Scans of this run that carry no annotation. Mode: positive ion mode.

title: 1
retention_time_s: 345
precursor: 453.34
mass/charge	rel_int
189.1638	58
135.1172	57
133.1012	70
121.1017	78
119.0858	73
109.1016	100
107.0859	79
95.0860	86
81.0704	57
63.9278	67

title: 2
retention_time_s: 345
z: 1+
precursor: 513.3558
mass/charge	rel_int
513.3566	100
495.3420	12
482.3326	15
481.3282	85
413.2652	13
397.2715	20
329.2084	16
261.1458	11
245.1509	11
177.0897	9

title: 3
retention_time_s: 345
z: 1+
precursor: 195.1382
mass/charge	rel_int
159.1169	27
135.1170	53
133.1014	38
107.0859	27
95.0860	47
93.0704	64
81.0705	100
81.0341	63
79.0548	30
67.0549	57

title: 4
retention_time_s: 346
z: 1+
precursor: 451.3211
mass/charge	rel_int
405.3160	43
215.1430	45
203.1430	100
201.1636	81
189.1638	80
187.1480	94
175.1480	54
135.0806	51
133.1013	50
119.0857	92

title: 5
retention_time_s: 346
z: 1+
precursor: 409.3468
mass/charge	rel_int
205.1587	56
203.1794	100
177.1638	78
175.1481	41
163.1481	44
149.1324	56
121.1013	50
109.1014	38
107.0858	57
95.0859	71

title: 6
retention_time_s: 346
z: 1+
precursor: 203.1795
mass/charge	rel_int
203.1794	100
147.1168	92
133.1012	34
121.1013	25
119.0857	27
109.1015	34
107.0858	28
105.0702	37
95.0859	54
81.0704	23

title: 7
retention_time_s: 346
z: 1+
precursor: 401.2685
mass/charge	rel_int
401.2682	100
355.2630	9
285.1845	11
273.1846	27
175.1484	7
149.1327	7
147.1170	7
133.1010	7
121.1014	7
95.0859	7

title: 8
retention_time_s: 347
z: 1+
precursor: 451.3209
mass/charge	rel_int
203.1431	49
201.1638	67
189.1638	49
187.1481	68
159.1169	51
145.1013	51
133.1014	72
121.1013	48
119.0858	100
107.0858	50

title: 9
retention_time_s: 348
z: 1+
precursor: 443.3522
mass/charge	rel_int
155.1067	48
137.0961	41
133.1014	33
129.0912	100
121.1015	35
111.0809	49
109.1014	47
95.0860	52
93.0704	45
83.0861	50

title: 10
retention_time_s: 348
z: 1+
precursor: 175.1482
mass/charge	rel_int
175.1482	92
147.1168	17
134.1044	5
133.1013	100
119.0858	45
107.0858	6
105.0702	22
95.0860	9
91.0546	6
81.0704	9

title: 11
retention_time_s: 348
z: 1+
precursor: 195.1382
mass/charge	rel_int
195.1379	87
166.9954	31
159.1171	26
135.1170	53
107.0860	29
95.0860	50
93.0704	70
81.0705	100
79.0548	28
67.0549	58

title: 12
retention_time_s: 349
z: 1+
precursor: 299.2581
mass/charge	rel_int
121.1015	41
109.1015	38
107.0860	32
97.1017	100
95.0860	67
83.0861	92
81.0705	62
69.0706	100
67.0550	37
55.0550	51

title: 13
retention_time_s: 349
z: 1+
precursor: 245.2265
mass/charge	rel_int
245.2264	100
175.1483	46
161.1326	67
147.1170	66
133.1014	92
121.1014	59
119.0858	61
105.0703	45
95.0860	68
81.0705	57

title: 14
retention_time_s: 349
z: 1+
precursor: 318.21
mass/charge	rel_int
318.2114	100
275.1273	9
220.2515	7
155.9569	6
81.0704	10
69.0704	8

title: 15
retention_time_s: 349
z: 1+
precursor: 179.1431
mass/charge	rel_int
179.1431	70
119.0858	41
97.0652	37
95.0860	83
93.0703	47
91.0547	39
83.0497	35
81.0704	100
79.0548	53
67.0549	76

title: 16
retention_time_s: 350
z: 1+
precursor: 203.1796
mass/charge	rel_int
203.1796	80
161.1327	26
147.1169	100
133.1013	44
119.0858	33
109.1015	41
107.0860	21
105.0703	56
95.0860	47
81.0705	25

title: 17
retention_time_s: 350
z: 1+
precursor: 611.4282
mass/charge	rel_int
438.9819	2
358.2202	2
354.2204	1
353.2184	15
351.1831	2
336.2079	13
335.2068	100
318.2084	8
317.2090	92
70.8831	1

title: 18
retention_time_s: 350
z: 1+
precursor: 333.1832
mass/charge	rel_int
315.1639	37
249.1484	100
189.0795	19
168.9980	16
137.9144	15
91.0055	15
56.9655	29

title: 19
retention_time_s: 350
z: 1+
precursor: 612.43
mass/charge	rel_int
595.3931	10
355.2067	6
354.2194	8
353.2169	18
351.1843	3
337.1987	21
336.2088	46
335.2068	100
318.2121	25
317.2087	76

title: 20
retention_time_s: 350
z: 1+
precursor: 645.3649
mass/charge	rel_int
351.1848	28
351.1461	100
349.1455	20
333.1741	22
255.0889	35
253.0732	28
237.0784	49
189.0056	42
185.0108	30
174.9899	19

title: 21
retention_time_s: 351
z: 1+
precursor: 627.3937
mass/charge	rel_int
374.2017	1
369.1950	13
352.1881	7
351.1846	100
349.1462	3
334.1771	5
333.1738	54

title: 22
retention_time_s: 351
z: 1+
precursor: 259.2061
mass/charge	rel_int
259.2059	48
189.1275	100
161.1326	33
147.1170	25
145.1014	23
143.0856	20
133.1015	20
131.0858	22
117.0702	23
105.0703	46

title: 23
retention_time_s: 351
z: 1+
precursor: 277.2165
mass/charge	rel_int
277.2163	27
135.1170	81
121.1014	61
107.0859	67
95.0860	37
93.0704	100
81.0705	60
79.0548	54
71.0861	34
67.0550	33

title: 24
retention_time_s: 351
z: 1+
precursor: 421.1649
mass/charge	rel_int
403.1543	48
378.1770	10
377.1746	39
348.0947	13
347.0915	100
321.1121	38
299.1283	16
201.1275	34
173.1328	9
64.0342	15

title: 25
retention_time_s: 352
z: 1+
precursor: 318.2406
mass/charge	rel_int
318.2419	100
262.1440	7
193.0363	3
126.1035	3
87.9139	3
77.8766	3
74.9078	3
56.9654	5

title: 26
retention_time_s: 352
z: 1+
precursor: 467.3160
mass/charge	rel_int
309.2213	56
233.1535	30
203.1428	33
187.1482	34
175.1117	36
145.1013	35
135.0805	100
133.1014	28
119.0859	30
107.0858	31

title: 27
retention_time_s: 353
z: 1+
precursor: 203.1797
mass/charge	rel_int
203.1795	100
161.1325	24
147.1169	74
133.1013	37
119.0858	29
109.1015	39
107.0859	29
105.0702	32
95.0860	59
81.0704	24

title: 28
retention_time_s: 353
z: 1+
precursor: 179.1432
mass/charge	rel_int
179.1431	79
155.9747	42
133.1012	39
119.0858	43
95.0860	85
93.0703	46
91.0547	47
81.0704	100
79.0548	53
67.0549	76

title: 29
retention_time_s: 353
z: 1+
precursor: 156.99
mass/charge	rel_int
156.9905	2
133.9747	16
125.0027	23
116.9719	2
115.9643	100
106.9923	22
97.0080	7
92.9485	9
78.9976	4
74.9381	31

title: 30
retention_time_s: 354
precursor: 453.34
mass/charge	rel_int
453.3434	52
289.2161	100
173.1323	50
159.1169	51
135.1168	43
133.1014	60
121.1011	51
109.1015	43
107.0859	45
95.0860	60

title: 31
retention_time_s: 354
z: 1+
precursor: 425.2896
mass/charge	rel_int
123.1170	28
121.1014	33
109.1014	53
107.0858	29
97.0288	68
95.0859	89
93.0703	34
81.0704	100
69.0705	32
67.0548	77

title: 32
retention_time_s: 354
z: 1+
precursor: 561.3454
mass/charge	rel_int
397.2350	4
335.1476	9
318.1414	9
317.1386	86
276.1320	8
275.1276	100
233.0811	9
229.1202	12
161.0575	8
95.0860	3

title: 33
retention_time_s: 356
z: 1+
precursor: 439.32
mass/charge	rel_int
219.1381	100
217.1224	45
201.1275	88
163.0757	25
149.0962	26
133.1012	25
121.1013	26
109.1016	41
107.0858	31
95.0859	39

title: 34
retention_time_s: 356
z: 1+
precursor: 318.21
mass/charge	rel_int
318.2101	100
185.2234	4
176.2073	4

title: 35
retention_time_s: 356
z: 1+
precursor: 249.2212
mass/charge	rel_int
249.2211	44
151.1118	73
95.0859	47
95.0496	74
93.0703	40
81.0704	90
81.0340	100
69.0705	84
67.0549	73
55.0550	45

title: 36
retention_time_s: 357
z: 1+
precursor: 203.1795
mass/charge	rel_int
203.1796	100
161.1326	27
147.1170	94
133.1014	47
119.0858	39
109.1015	35
107.0860	25
105.0703	42
95.0860	46
81.0705	36

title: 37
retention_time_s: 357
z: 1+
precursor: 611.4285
mass/charge	rel_int
358.2200	1
354.2180	2
353.2176	20
336.2097	15
335.2069	100
318.2113	8
317.2089	77
107.0859	1
81.0711	1
77.9581	1

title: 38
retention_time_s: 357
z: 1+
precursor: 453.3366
mass/charge	rel_int
201.1638	100
189.1637	62
187.1483	87
175.1483	51
133.1012	66
121.1013	61
119.0857	84
109.1015	50
107.0859	61
95.0859	59

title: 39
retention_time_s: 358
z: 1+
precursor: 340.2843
mass/charge	rel_int
121.1012	40
97.1014	44
95.0859	85
93.0703	38
83.0860	55
81.0703	100
69.0705	98
67.0549	62
57.0706	47
55.0550	52

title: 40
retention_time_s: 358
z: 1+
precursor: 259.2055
mass/charge	rel_int
259.2055	100
241.1951	40
171.1167	34
161.1325	40
157.1011	36
147.1168	34
143.0858	28
131.0855	28
119.0858	30
105.0702	41

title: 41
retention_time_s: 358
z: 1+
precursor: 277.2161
mass/charge	rel_int
277.2156	52
107.0859	57
95.0859	44
95.0495	58
93.0703	100
81.0704	74
81.0340	80
79.0547	61
69.0705	65
67.0548	83

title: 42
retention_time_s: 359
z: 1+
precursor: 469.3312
mass/charge	rel_int
217.1584	23
203.1432	25
195.1377	19
189.1638	100
175.1481	92
163.1483	20
119.0857	43
109.1013	20
107.0859	22
95.0859	23

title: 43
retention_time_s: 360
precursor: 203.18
mass/charge	rel_int
203.1794	100
161.1324	28
147.1168	90
133.1012	52
119.0857	46
109.1014	45
107.0858	28
105.0701	43
95.0859	49
81.0704	35

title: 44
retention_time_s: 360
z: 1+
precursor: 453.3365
mass/charge	rel_int
407.3311	40
215.1798	41
201.1637	100
189.1636	55
187.1480	85
175.1479	42
133.1012	58
119.0856	61
107.0859	47
95.0860	49

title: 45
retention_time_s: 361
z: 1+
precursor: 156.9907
mass/charge	rel_int
133.9747	17
125.0026	20
116.9730	2
115.9643	100
106.9923	18
97.0080	5
92.9485	9
78.9976	3
74.9381	31
63.9498	2

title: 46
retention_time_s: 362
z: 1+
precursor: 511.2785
mass/charge	rel_int
511.2767	73
425.2039	12
398.2115	12
397.2100	100
364.2094	28
318.2027	9
250.1413	47
188.0682	98
63.9138	13
63.9100	16

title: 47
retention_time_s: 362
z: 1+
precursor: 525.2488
mass/charge	rel_int
508.2419	10
507.2379	56
489.2269	30
481.2590	26
437.1594	14
410.1678	15
409.1644	100
391.1538	7
381.1695	7
311.0912	18

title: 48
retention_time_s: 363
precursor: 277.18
mass/charge	rel_int
137.0597	44
135.1169	29
121.1014	31
107.0858	59
95.0859	31
93.0703	100
81.0704	54
79.0547	55
69.0705	37
67.0549	35

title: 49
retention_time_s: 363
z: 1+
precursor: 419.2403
mass/charge	rel_int
335.1819	6
318.1753	11
317.1724	100
277.1804	2
235.9777	4
137.0600	16
121.1017	2
111.0445	2
109.1016	3
107.0859	2

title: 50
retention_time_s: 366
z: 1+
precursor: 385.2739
mass/charge	rel_int
385.2738	69
339.2684	46
175.1483	47
149.1327	58
147.1169	75
135.0807	100
133.1014	42
121.1014	67
95.0861	46
95.0496	50

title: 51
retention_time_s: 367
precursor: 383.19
mass/charge	rel_int
383.1858	7
355.1904	11
328.1262	11
327.1228	100
323.1639	5
313.1436	10
312.0997	5
299.1277	25
284.1047	5
83.0497	6

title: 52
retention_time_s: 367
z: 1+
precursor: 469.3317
mass/charge	rel_int
423.3258	60
217.1588	100
205.1587	72
199.1485	41
189.1638	55
187.1482	56
159.1170	62
145.1011	48
119.0859	54
109.1015	45

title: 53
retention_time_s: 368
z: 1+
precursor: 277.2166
mass/charge	rel_int
135.1170	34
121.1014	37
109.1015	19
107.0859	58
95.0860	30
93.0704	100
81.0704	43
79.0548	51
69.0705	23
67.0549	31

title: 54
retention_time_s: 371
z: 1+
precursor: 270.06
mass/charge	rel_int
265.0577	23
247.0474	100
189.0056	16
174.9899	41
173.0108	35
161.0107	19
158.9950	90
143.0001	27
131.0002	42
116.9847	86

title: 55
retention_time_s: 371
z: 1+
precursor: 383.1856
mass/charge	rel_int
383.1850	9
356.1932	11
355.1901	100
337.1796	28
327.1230	13
313.1440	7
299.1276	50
287.1275	21
281.1171	23
81.0703	7

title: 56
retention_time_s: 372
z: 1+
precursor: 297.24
mass/charge	rel_int
169.1223	41
109.1014	67
107.0858	38
95.0859	89
93.0703	37
83.0861	35
81.0704	100
69.0705	46
67.0549	80
57.0706	77

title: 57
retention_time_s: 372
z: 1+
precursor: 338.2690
mass/charge	rel_int
338.2683	28
310.2738	40
296.2582	100
278.2477	34
139.1117	39
121.1014	32
95.0859	38
81.0704	45
69.0705	31
67.0548	28

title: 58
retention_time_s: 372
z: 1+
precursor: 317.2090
mass/charge	rel_int
317.2102	17
276.1315	10
275.1276	100
257.2258	3
237.0754	6
233.0807	66
219.0652	12
147.1168	4
95.0859	4
81.0705	4

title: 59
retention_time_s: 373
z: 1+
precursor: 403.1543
mass/charge	rel_int
403.1539	39
365.1018	3
349.1066	4
348.0945	12
347.0913	100
337.1070	3
329.0808	3
319.0958	5
293.0445	3
275.1285	3

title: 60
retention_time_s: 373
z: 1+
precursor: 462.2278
mass/charge	rel_int
418.1718	6
417.1695	34
399.1588	5
389.1755	12
362.1104	12
361.1070	100
349.1073	4
347.1273	10
329.0805	8
83.0496	6

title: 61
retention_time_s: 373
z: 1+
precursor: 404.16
mass/charge	rel_int
404.1570	22
365.1021	4
349.1025	6
348.0946	46
347.0912	100
337.1065	3
333.1116	3
329.0808	4
319.0960	5
293.0443	5

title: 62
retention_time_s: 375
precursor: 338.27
mass/charge	rel_int
338.2684	11
297.2614	10
296.2583	100
278.2476	27
261.2211	15
140.1070	15
109.1015	11
95.0859	21
81.0704	22
67.0548	14

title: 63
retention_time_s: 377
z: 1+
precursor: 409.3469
mass/charge	rel_int
203.1796	66
189.1639	100
187.1483	52
177.1639	56
175.1483	47
163.1483	63
149.1326	54
121.1015	62
107.0860	55
95.0860	90

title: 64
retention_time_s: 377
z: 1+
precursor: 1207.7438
mass/charge	rel_int
656.3947	1
616.3700	16
615.3666	100
572.3806	6
571.3770	35
477.3363	1
433.3461	1
161.0212	10

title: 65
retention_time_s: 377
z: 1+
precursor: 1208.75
mass/charge	rel_int
617.3730	6
616.3700	57
615.3665	100
573.3831	2
572.3800	20
571.3768	36
477.3325	1
433.3450	1
162.0247	1
161.0211	15

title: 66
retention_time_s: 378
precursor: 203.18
mass/charge	rel_int
203.1796	100
161.1327	30
147.1169	71
133.1013	63
121.1015	20
119.0858	44
109.1015	33
107.0859	25
105.0703	37
95.0860	40

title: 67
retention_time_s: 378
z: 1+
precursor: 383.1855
mass/charge	rel_int
383.1849	9
356.1938	12
355.1906	100
337.1800	30
327.1237	4
313.1438	6
300.1316	6
299.1279	56
287.1279	28
281.1175	30

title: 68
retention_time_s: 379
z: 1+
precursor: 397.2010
mass/charge	rel_int
369.2058	72
341.2079	20
341.1384	66
339.1587	15
337.1804	15
314.1471	11
313.1433	100
301.1426	15
245.0804	11
83.0496	26

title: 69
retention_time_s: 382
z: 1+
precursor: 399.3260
mass/charge	rel_int
191.1793	47
149.1324	52
147.1168	43
135.1168	83
133.1013	38
121.1013	63
109.1014	62
107.0858	52
95.0859	100
81.0703	52

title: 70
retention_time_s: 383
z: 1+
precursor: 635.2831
mass/charge	rel_int
515.2402	58
487.2453	100
469.2345	74
459.2501	21
441.2391	23
433.1615	16
269.1146	58
187.0368	23
163.0388	37
161.0572	22

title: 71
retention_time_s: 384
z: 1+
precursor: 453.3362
mass/charge	rel_int
453.3367	100
435.3251	31
201.1637	26
189.1636	25
187.1481	35
133.1012	28
121.1013	21
119.0857	27
107.0858	25
95.0859	49

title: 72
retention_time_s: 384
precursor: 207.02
mass/charge	rel_int
189.1637	2
184.0011	3
165.9911	2
147.1169	2
133.9747	22
133.1012	2
116.9729	4
115.9643	100
107.0860	2
95.0859	11

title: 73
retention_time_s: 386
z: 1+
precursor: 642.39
mass/charge	rel_int
642.3842	45
598.3930	24
597.3893	24
188.0403	17
187.0366	100
121.1004	4
109.1018	5
95.0857	4
89.0600	6
65.8809	4

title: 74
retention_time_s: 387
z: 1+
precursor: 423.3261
mass/charge	rel_int
217.1586	64
189.1638	73
187.1479	66
159.1167	53
121.1013	64
119.0858	57
109.1014	86
107.0859	65
95.0859	100
81.0704	60

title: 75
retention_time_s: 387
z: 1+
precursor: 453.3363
mass/charge	rel_int
201.1637	68
189.1636	100
187.1482	63
175.1477	54
133.1010	51
121.1013	66
119.0856	61
109.1015	48
107.0859	49
95.0859	58

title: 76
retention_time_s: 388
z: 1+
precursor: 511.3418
mass/charge	rel_int
511.3408	28
387.3050	48
229.1590	32
227.1794	47
201.1637	36
189.1635	43
187.1480	100
173.1325	40
135.1168	35
119.0858	35

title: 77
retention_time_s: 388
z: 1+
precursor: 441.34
mass/charge	rel_int
189.1638	62
187.1482	54
147.1169	46
135.1168	60
133.1012	45
121.1014	75
109.1015	100
107.0858	67
95.0860	100
81.0704	58

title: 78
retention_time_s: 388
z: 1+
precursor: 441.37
mass/charge	rel_int
189.1639	43
187.1481	46
147.1169	48
135.1169	51
133.1012	43
121.1015	65
109.1015	100
107.0859	56
95.0860	81
81.0705	49

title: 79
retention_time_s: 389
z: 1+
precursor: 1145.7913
mass/charge	rel_int
608.4373	6
523.3850	19
411.3045	8
410.3011	99
382.3062	6
312.2354	9
311.2327	100
298.2120	4
212.1644	5
199.1435	2

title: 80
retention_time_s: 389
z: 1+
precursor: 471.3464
mass/charge	rel_int
251.1639	100
205.1592	16
187.1478	14
163.1482	24
135.1170	16
121.1014	16
109.1014	19
107.0858	23
95.0860	27
81.0704	15

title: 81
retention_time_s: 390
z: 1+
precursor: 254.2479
mass/charge	rel_int
135.1169	30
121.1013	29
97.1015	76
95.0859	37
83.0860	100
81.0704	36
71.0861	32
69.0705	87
57.0706	55
55.0550	29

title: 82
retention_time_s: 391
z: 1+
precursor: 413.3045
mass/charge	rel_int
301.2159	100
135.1169	49
133.1012	54
121.1013	53
107.0858	71
99.0444	76
95.0859	52
93.0703	53
81.0703	49
69.0705	42

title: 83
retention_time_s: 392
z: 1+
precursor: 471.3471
mass/charge	rel_int
229.1952	100
215.1794	40
189.1636	48
187.1480	67
175.1484	49
133.1013	47
121.1015	44
119.0857	39
109.1015	57
95.0858	46

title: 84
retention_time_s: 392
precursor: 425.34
mass/charge	rel_int
191.1795	81
149.1325	79
147.1168	52
135.1169	80
133.1013	57
121.1014	76
119.0858	50
109.1015	82
107.0859	52
95.0860	100

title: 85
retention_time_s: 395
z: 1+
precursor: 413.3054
mass/charge	rel_int
301.2161	75
159.1168	55
133.1012	96
121.1014	73
119.0857	64
107.0858	100
105.0702	58
95.0859	63
93.0703	61
81.0704	69

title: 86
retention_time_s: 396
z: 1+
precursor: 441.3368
mass/charge	rel_int
189.1639	100
187.1481	84
147.1168	42
135.1168	42
121.1014	48
119.0858	45
109.1015	54
107.0858	41
95.0860	58
81.0704	56

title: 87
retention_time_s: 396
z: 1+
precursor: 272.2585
mass/charge	rel_int
121.1014	18
100.0762	20
97.1016	60
95.0860	27
83.0861	79
81.0706	21
71.0862	28
69.0705	100
57.0706	59
55.0550	37

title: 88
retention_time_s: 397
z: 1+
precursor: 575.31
mass/charge	rel_int
264.1312	25
263.1278	100
245.1168	3
236.1361	5
235.1331	21
217.1225	8
193.0493	3
175.0755	4
163.0754	6
137.0598	3

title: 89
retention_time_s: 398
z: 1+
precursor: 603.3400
mass/charge	rel_int
264.1311	22
263.1278	100
245.1173	5
236.1364	4
235.1329	20
217.1223	9
193.0495	3
175.0753	4
163.0755	7
137.0600	4

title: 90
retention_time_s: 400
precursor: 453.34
mass/charge	rel_int
201.1636	74
189.1636	53
187.1481	65
133.1012	54
121.1013	66
119.0857	68
109.1013	78
107.0857	53
95.0859	100
81.0703	63

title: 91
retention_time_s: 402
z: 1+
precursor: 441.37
mass/charge	rel_int
189.1637	42
147.1166	46
135.1168	54
133.1010	48
121.1013	59
119.0855	42
109.1013	91
107.0857	65
95.0858	100
81.0702	58

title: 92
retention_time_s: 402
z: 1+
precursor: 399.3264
mass/charge	rel_int
191.1794	35
149.1324	36
147.1168	34
135.1169	70
133.1013	34
121.1013	73
109.1015	73
107.0859	47
95.0860	100
81.0704	40

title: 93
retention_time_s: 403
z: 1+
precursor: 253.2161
mass/charge	rel_int
217.1951	61
147.1168	44
133.1012	53
109.1013	63
97.1014	62
95.0859	91
83.0860	68
81.0704	82
69.0705	100
55.0549	43

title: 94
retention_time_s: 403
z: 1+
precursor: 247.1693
mass/charge	rel_int
247.1691	7
202.1672	12
201.1638	100
159.1169	6
145.1013	9
133.1013	16
131.0856	4
119.0858	4
107.0859	5
105.0703	4

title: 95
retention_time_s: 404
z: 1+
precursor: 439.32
mass/charge	rel_int
217.1589	65
203.1430	100
202.1671	55
201.1638	59
189.1638	56
147.1170	56
133.1014	57
119.0858	65
109.1015	73
95.0860	80

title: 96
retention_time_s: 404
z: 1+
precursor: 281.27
mass/charge	rel_int
245.2264	30
123.1171	31
109.1015	66
97.1016	50
95.0860	100
83.0861	73
81.0704	93
69.0705	76
67.0549	51
55.0550	33

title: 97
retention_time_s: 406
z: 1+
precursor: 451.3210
mass/charge	rel_int
203.1431	53
189.1638	42
187.1482	35
175.1118	54
145.1010	33
137.0962	67
135.0805	71
119.0857	100
107.0858	36
89.0602	49

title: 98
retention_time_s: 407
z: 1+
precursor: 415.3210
mass/charge	rel_int
149.1325	29
147.1168	48
135.1170	50
133.1014	54
121.1014	70
119.0858	30
109.1015	100
107.0858	45
95.0860	84
81.0704	41

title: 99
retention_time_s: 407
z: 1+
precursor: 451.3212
mass/charge	rel_int
203.1431	64
189.1638	49
187.1482	44
175.1118	55
137.0961	78
135.0805	77
133.1012	45
119.0857	100
107.0858	44
95.0859	43

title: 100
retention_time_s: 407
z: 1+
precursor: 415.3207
mass/charge	rel_int
147.1168	43
135.1169	44
133.1013	56
121.1014	75
119.0857	34
109.1014	100
107.0858	48
95.0859	82
93.0703	29
81.0704	37

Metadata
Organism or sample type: Euphorbiaceae
Acquired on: Q-Exactive Plus
Preparation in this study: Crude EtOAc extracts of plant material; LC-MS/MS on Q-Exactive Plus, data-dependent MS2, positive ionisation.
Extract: ethyl acetate
Setting: New Caledonia
Material: plant crude extract
Method: Q-Exactive Plus, ddMS2, positive mode
Project: New Caledonian Euphorbiaceae part2
